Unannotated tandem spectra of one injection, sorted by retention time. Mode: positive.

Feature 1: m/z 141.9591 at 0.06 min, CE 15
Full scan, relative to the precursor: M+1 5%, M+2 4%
101.870:100 103.046:65 138.947:68 139.898:100

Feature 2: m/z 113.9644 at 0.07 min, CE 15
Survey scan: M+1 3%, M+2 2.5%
113.315:47 114.090:100

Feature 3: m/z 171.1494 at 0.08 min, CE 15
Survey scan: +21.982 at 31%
100.933:48 101.937:86 130.968:100 131.928:79 131.953:52 139.899:55 158.099:93

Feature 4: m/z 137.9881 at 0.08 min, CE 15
135.616:100

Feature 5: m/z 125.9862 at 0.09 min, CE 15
112.107:100

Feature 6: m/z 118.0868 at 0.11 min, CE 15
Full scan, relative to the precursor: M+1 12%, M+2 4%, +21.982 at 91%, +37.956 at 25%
104.293:100 104.753:42 106.161:24 110.301:42 111.883:32 112.807:34 114.630:53

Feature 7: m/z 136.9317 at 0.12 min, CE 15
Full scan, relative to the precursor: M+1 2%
107.792:100 132.069:100

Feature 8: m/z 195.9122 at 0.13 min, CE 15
102.927:38 110.973:51 120.959:32 121.103:77 136.932:100 138.967:53

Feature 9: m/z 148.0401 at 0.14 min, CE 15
103.055:47 119.073:56 148.043:100

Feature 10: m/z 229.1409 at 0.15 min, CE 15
129.072:58 130.089:87 130.900:45 132.901:64 142.086:100 146.915:55 148.909:71 201.053:64 229.144:48

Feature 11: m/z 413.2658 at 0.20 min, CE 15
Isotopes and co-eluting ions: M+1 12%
122.991:40 228.848:60 250.834:52 267.845:100 294.279:40 301.141:56 311.835:92 316.804:65 335.042:71 340.804:73 341.030:42 348.847:52 353.787:56 385.320:48

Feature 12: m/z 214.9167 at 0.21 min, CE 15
105.071:68 118.918:53 124.895:51 134.945:43 152.992:36 170.913:100 174.983:36 205.992:30 213.268:62

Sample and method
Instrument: Waters SYNAPT G2-S
